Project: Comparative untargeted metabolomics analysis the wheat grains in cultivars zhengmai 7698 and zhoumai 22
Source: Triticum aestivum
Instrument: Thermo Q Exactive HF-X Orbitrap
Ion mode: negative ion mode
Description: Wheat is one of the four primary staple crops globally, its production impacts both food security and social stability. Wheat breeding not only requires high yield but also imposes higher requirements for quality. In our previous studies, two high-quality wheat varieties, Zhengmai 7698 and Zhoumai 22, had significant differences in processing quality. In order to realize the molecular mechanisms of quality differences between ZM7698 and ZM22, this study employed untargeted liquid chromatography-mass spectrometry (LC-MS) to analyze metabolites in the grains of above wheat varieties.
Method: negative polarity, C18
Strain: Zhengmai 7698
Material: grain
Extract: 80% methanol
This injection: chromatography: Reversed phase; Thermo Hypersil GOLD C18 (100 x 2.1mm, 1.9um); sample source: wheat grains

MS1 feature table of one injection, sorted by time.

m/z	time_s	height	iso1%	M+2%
601.3231	497	1.3e6	33	-
637.1810	498	5.0e6	27	-
593.2737	498	2.1e6	34	-
631.1641	498	1.6e6	23	-
567.1779	498	1.1e6	-	-
909.1309	498	1.1e6	30	-
569.1934	499	8.2e6	29	7
363.2153	499	4.7e6	19	-
705.1687	499	3.3e6	33	-
296.2312	499	2.7e6	-	-
773.1560	499	2.6e6	32	-
617.4765	499	2.4e6	36	-
381.1956	499	2.2e6	19	-
495.1893	499	2.2e6	22	-
427.2013	499	2.1e6	25	-
355.2020	499	2.0e6	22	35
841.1436	499	1.9e6	37	-
563.1765	499	1.7e6	34	-
685.4642	499	1.3e6	34	-
559.3123	500	4.1e6	34	-
445.1490	500	1.7e6	-	-
377.1614	500	7.4e6	17	-
513.1361	500	1.5e6	-	-
581.1241	501	1.1e6	-	-
294.9533	502	1.5e6	-	-
225.0072	502	1.1e6	-	-
455.3168	502	1.1e6	41	-
527.2857	503	1.3e6	33	-
512.2993	503	1.2e6	-	-
879.3849	503	1.1e6	38	-
342.2648	504	2.3e6	25	-
121.0283	504	7.4e6	-	-
505.2574	504	4.3e6	30	-
424.2470	504	2.2e6	22	-
811.3977	504	2.0e6	42	-
765.3920	504	2.0e6	44	-
578.8690	504	1.7e6	-	-
698.2906	504	1.1e6	-	-
269.2122	505	6.4e6	17	-
502.2940	505	4.4e6	30	-
337.1995	505	3.0e6	20	-
379.1560	505	2.4e6	20	-
577.2690	505	2.1e6	28	-
630.3029	505	1.6e6	-	-
306.9191	506	3.4e6	-	-
239.0594	506	7.9e6	-	-
165.0400	506	5.9e6	-	-
518.2524	506	5.1e6	29	-
149.0085	506	2.8e6	-	-
224.0268	506	2.3e6	-	-
540.2343	506	2.1e6	35	-
225.0248	506	1.7e6	-	-
872.4675	506	1.1e6	-	-
608.2224	506	1.0e6	-	-
542.2502	507	6.9e6	29	6
649.3444	507	2.7e6	39	-
610.2378	507	2.4e6	33	-
347.1509	507	2.2e6	-	-
678.2253	507	1.8e6	32	-
746.2128	507	1.2e6	-	-
373.0451	508	1.0e6	-	-
463.2831	509	3.4e6	-	-
804.4809	509	3.3e6	76	-
761.4982	509	1.2e6	47	-
859.3561	509	3.6e6	39	14
371.2589	509	1.6e6	25	-
713.3529	509	1.4e6	43	44
178.9624	509	1.3e6	-	-
284.2230	509	1.3e6	-	-
595.2902	509	1.0e6	-	-
271.2278	510	7.8e6	18	-
397.1349	510	5.4e6	18	-
524.2992	510	2.9e6	27	-
339.2150	510	2.6e6	22	-
513.3065	510	2.6e6	28	-
415.1462	510	2.0e6	-	-
745.3635	510	1.8e6	42	-
277.2172	510	8.1e6	21	-
299.2590	510	7.3e6	19	-
313.2384	510	1.9e6	19	-
464.2781	510	1.3e6	29	-
308.9157	510	1.2e6	-	-
267.1577	511	1.9e6	-	-
471.1199	511	1.3e6	-	-
675.0827	511	1.1e6	-	-
199.1697	511	1.0e6	-	-
367.2465	512	2.1e6	21	-
431.2201	512	1.7e6	25	-
329.1283	512	1.4e6	-	-
487.2904	512	1.2e6	-	-
539.1077	512	1.2e6	-	-
607.0956	512	1.1e6	-	-
593.2734	513	5.6e6	32	-
243.1963	513	2.7e6	17	-
557.1625	513	1.0e6	-	-
421.1878	514	4.7e6	21	-
316.9392	514	1.2e6	-	-
489.1755	514	1.2e6	-	-
248.9543	514	1.1e6	-	-
484.3056	515	1.8e6	27	-
455.2415	515	1.5e6	-	-
293.2123	516	1.7e6	-	-
396.2518	517	1.3e6	-	-
452.2783	518	6.9e6	21	-
580.2871	518	1.8e6	20	-
1038.2273	518	1.1e6	-	-
249.1494	519	6.8e6	15	-
698.2904	519	5.5e6	35	9
766.2781	519	2.9e6	41	-
573.2448	519	2.6e6	23	-
834.2654	519	2.1e6	31	-
800.5454	519	5.0e6	-	-
802.5604	519	4.3e6	-	-
529.3017	519	3.8e6	31	-
1240.6967	519	2.4e6	73	38
666.0603	519	2.3e6	43	18
311.2591	519	2.0e6	20	-
902.2532	519	1.6e6	41	-
970.2399	519	1.4e6	37	-
597.2887	519	1.1e6	-	-
745.3635	520	8.3e6	40	11
415.1457	520	7.9e6	23	-
713.3527	520	6.1e6	36	35
813.3506	520	3.6e6	34	-
927.3439	520	2.5e6	38	-
1355.7562	520	2.3e6	73	-
767.4874	520	2.3e6	42	-
568.3062	520	2.0e6	38	-
995.3297	520	1.4e6	38	-
806.4905	520	1.1e6	-	-
453.3012	520	1.0e6	-	-
959.5949	520	5.4e6	65	18
881.3377	520	2.3e6	43	-
949.3250	520	1.7e6	39	-
781.3404	520	1.0e6	-	-
801.5485	521	2.5e6	-	-
803.5646	521	2.0e6	-	-
327.2539	521	1.6e6	-	-
538.3150	521	1.3e6	-	-
461.2637	522	3.3e6	27	-
465.2137	522	2.3e6	22	-
337.1995	522	4.0e6	19	-
744.5555	522	2.2e6	-	-
872.5639	522	1.2e6	-	-
770.5621	522	1.0e6	-	-
913.5897	523	2.9e6	-	-
1027.5824	523	1.1e6	-	-
450.2626	523	2.3e6	26	-
431.2202	524	7.7e6	23	-
542.2502	524	2.5e6	29	-
341.1087	524	2.3e6	-	-
499.2078	524	1.7e6	21	-
806.5840	524	1.4e6	-	-
550.3152	524	1.4e6	25	-
612.2533	525	7.5e6	27	-
680.2409	525	5.0e6	33	7
748.2284	525	3.5e6	32	-
897.5670	525	3.2e6	-	-
816.2162	525	2.1e6	34	-
610.2380	525	1.6e6	-	-
884.2038	525	1.4e6	30	-
487.2861	525	1.1e6	41	-
299.2590	525	6.3e6	19	-
271.2278	525	5.8e6	20	-
770.5060	525	4.5e6	-	-
339.2151	525	2.1e6	-	-
717.3312	525	2.0e6	39	-
603.3388	526	8.4e6	36	8
441.2527	526	8.3e6	23	-
367.2465	526	2.1e6	22	-
509.2400	526	1.3e6	-	-
399.3478	526	2.0e6	-	-
408.2755	526	1.5e6	-	-
898.5702	526	1.0e6	-	-
896.5624	527	6.2e6	-	-
650.8686	527	4.2e6	-	-
490.2936	527	2.5e6	40	-
1032.5370	527	1.7e6	-	-
914.5929	527	1.7e6	-	-
965.5537	527	1.5e6	-	-
928.8353	527	1.3e6	-	-
297.2434	528	7.5e6	19	-
295.2277	528	2.9e6	18	-
365.2307	528	2.7e6	23	-
387.2905	528	1.6e6	34	-
248.9543	528	1.1e6	-	-
515.3224	529	8.2e6	30	5
390.2862	529	3.7e6	22	-
249.9637	529	2.3e6	-	-
653.3765	529	2.1e6	44	-
657.8887	529	1.3e6	-	-
293.2123	529	1.3e6	-	-
837.4899	529	1.3e6	-	-
485.2787	529	4.2e6	27	-
699.3815	529	3.3e6	29	-
374.9065	529	2.4e6	-	-
629.3157	529	2.3e6	23	-
510.8813	529	2.3e6	-	-
442.8940	529	2.1e6	-	-
253.0927	529	1.6e6	-	-
551.2990	529	1.2e6	-	-
306.0765	530	2.0e6	-	-
786.8435	531	1.8e6	27	-
438.2626	532	2.9e6	18	-
860.8476	532	2.1e6	17	-
362.9409	532	2.0e6	-	-
526.3152	532	1.7e6	37	-
646.8569	532	1.2e6	-	-
854.8306	532	1.2e6	-	-
724.8730	532	6.8e6	14	-
389.3061	532	2.7e6	27	-
635.4168	532	2.6e6	41	-
397.3684	532	1.1e6	-	-
792.8606	533	4.0e6	16	-
317.9511	533	3.2e6	-	-
597.2923	533	3.1e6	37	-
964.5496	533	3.0e6	-	-
355.3217	533	6.3e6	25	-
534.3023	533	1.6e6	-	-
1100.5238	533	1.2e6	-	-
387.2178	534	1.3e6	-	-
686.4768	534	1.2e6	-	-
423.3092	535	1.4e6	-	-
313.2748	535	4.0e6	20	-
663.2768	535	3.8e6	33	-
573.3315	535	1.2e6	-	-
731.2644	535	1.1e6	-	-
323.1896	536	6.4e6	15	-
836.2806	536	4.7e6	39	-
904.2681	536	3.2e6	53	-
1040.2426	536	1.8e6	41	-
614.2586	536	1.7e6	-	-
1108.2297	536	1.2e6	-	-
606.3030	536	1.2e6	-	-
1176.2162	536	1.0e6	-	-
1083.6626	536	2.4e6	61	18
381.2623	536	1.2e6	-	-
1151.6505	536	1.1e6	58	-
1219.6364	536	1.1e6	-	-
768.2933	537	7.8e6	37	9
953.5633	537	4.2e6	45	19
1063.5984	537	3.6e6	74	-
972.2554	537	2.7e6	36	-
1043.5326	537	2.7e6	46	-
1199.5720	537	1.8e6	47	-
1111.5198	537	1.6e6	84	-
674.2230	537	1.5e6	-	-
505.2572	537	1.5e6	-	-
1267.5603	537	1.2e6	75	-
602.2241	537	1.1e6	-	-
690.2769	537	1.0e6	-	-
1393.8117	537	1.0e6	64	-
121.0283	538	7.1e6	-	-
651.4115	538	6.7e6	42	8
816.2159	538	6.1e6	30	10
1257.8391	538	5.9e6	66	52
975.5456	538	5.8e6	44	20
534.2365	538	3.9e6	27	31
884.2030	538	3.7e6	39	-
554.3015	538	2.7e6	31	35
952.1907	538	2.7e6	30	-
1345.8910	538	2.5e6	78	75
457.2958	538	2.5e6	28	-
1131.5855	538	2.4e6	64	-
606.2368	538	1.8e6	-	-
560.2309	538	1.7e6	-	-
628.2186	538	1.6e6	-	-
1020.1778	538	1.5e6	-	-
196.0373	538	1.5e6	-	-
1325.8244	538	1.5e6	83	62
634.2349	538	1.2e6	-	-
670.2120	538	1.1e6	-	-
1179.5069	538	1.0e6	-	-
433.2360	538	6.6e6	22	-
221.5840	538	1.6e6	-	-
476.0774	538	1.6e6	-	-
610.2376	539	6.3e6	26	-
678.2251	539	2.6e6	24	-
393.1718	539	2.6e6	-	-
992.6076	539	2.4e6	66	-
742.2114	539	1.0e6	-	-
1342.8870	539	1.5e6	66	-
746.2127	539	1.4e6	-	-
253.0927	540	7.3e6	11	-
257.2120	540	6.9e6	17	-
551.2993	540	5.9e6	28	32
558.2811	540	4.2e6	28	-
397.1350	540	4.1e6	15	-
476.2466	540	3.1e6	-	-
476.0959	540	1.5e6	-	-
626.2686	540	1.2e6	-	-
767.3688	540	5.1e6	34	-
697.3032	540	2.7e6	35	-
835.3563	540	1.8e6	34	-
415.1454	540	1.3e6	-	-
721.3629	540	1.1e6	-	-
779.2230	541	1.6e6	-	-
301.2383	541	1.4e6	-	-
312.2907	541	1.3e6	-	-
784.5113	541	1.3e6	64	-
1099.5123	541	1.2e6	-	-
489.3067	542	4.7e6	25	-
369.2756	542	4.2e6	22	-
297.2433	542	2.6e6	28	-
711.2354	542	2.4e6	32	-
584.2987	542	1.6e6	-	-
443.3010	542	1.5e6	-	-
643.2479	542	3.5e6	29	-
725.3972	542	2.7e6	37	-
429.1536	542	1.8e6	-	-
679.3908	542	1.7e6	44	-
497.1416	542	1.6e6	-	-
565.1286	542	1.5e6	-	-
633.1163	542	1.1e6	-	-
847.2101	542	1.0e6	-	-
401.3423	543	5.0e6	30	-
1030.5230	543	3.2e6	52	-
336.2543	543	1.9e6	-	-
413.2097	543	1.9e6	25	-
380.2804	543	1.2e6	-	-
557.2731	543	1.2e6	-	-
1098.5095	543	2.2e6	-	-
647.2720	543	1.3e6	-	-
589.9014	545	2.2e6	-	-
325.2746	545	2.0e6	-	-
402.2413	545	2.2e6	22	-
625.3443	545	1.9e6	48	-
816.5321	545	1.4e6	-	-
588.2533	545	1.3e6	-	-
656.2412	545	1.1e6	-	-
579.3385	546	2.4e6	28	-
1166.4969	546	1.4e6	-	-
295.2277	546	5.4e6	20	-
594.3027	546	2.0e6	-	-
363.2152	546	1.4e6	-	-
1234.4838	546	1.2e6	54	-
466.2936	547	7.5e6	26	-
962.5354	547	5.4e6	55	-
407.2027	547	1.1e6	-	-
662.2905	547	1.0e6	-	-
339.2150	548	6.1e6	16	-
501.2236	548	1.5e6	-	-
433.2358	548	8.1e6	26	-
790.5602	549	1.1e6	-	-
459.2963	549	3.5e6	25	-
537.3278	549	2.4e6	30	-
762.2753	549	1.3e6	-	-
690.2770	549	1.2e6	-	-
758.2639	549	1.2e6	-	-
1355.6107	550	4.8e6	65	26
564.0925	550	3.4e6	30	-
572.2965	550	3.3e6	30	-
1423.5993	550	2.9e6	68	-
469.2569	550	2.8e6	32	-
630.3083	550	2.2e6	38	-
504.1068	550	2.0e6	27	-
1491.5852	550	1.4e6	-	-
694.2888	550	1.3e6	-	-
1481.8662	550	1.3e6	88	63
242.0796	550	1.2e6	-	-
1287.6239	550	8.5e6	60	23
505.2575	550	6.1e6	27	-
564.5670	550	3.3e6	34	-
224.0688	550	2.7e6	-	-
1413.8789	550	2.4e6	89	70
367.2157	550	1.9e6	-	-
120.4073	550	1.8e6	-	-
141.0821	550	1.7e6	-	-
141.0857	550	1.3e6	-	-
1023.6418	550	1.2e6	90	-
120.5188	550	1.1e6	-	-
121.0283	551	7.2e6	-	-
225.0072	551	3.0e6	-	-
373.0450	551	2.6e6	-	-
504.5219	551	2.4e6	28	-
622.2897	551	2.3e6	32	31
608.3579	551	1.6e6	50	-
1233.8386	551	1.5e6	96	-
531.3170	551	1.5e6	51	-
447.0639	551	1.4e6	-	-
830.2642	551	1.3e6	-	-
565.5869	551	1.1e6	-	-
459.2519	551	1.1e6	-	-
343.1888	551	1.1e6	-	-
300.9910	551	1.1e6	-	-
165.0399	552	5.5e6	-	-
149.0085	552	3.7e6	-	-
313.0785	552	3.0e6	25	-
299.0260	552	2.5e6	25	-
225.0248	552	2.1e6	-	-
221.5817	552	1.6e6	-	-
415.2255	552	1.3e6	-	-
224.0270	552	3.1e6	-	-
1114.6208	552	2.0e6	69	-
297.0469	552	2.0e6	-	-
717.5235	552	1.9e6	-	-
564.0680	552	1.8e6	113	-
564.2202	552	1.4e6	-	-
350.2698	553	3.7e6	-	-
275.2018	553	1.6e6	-	-
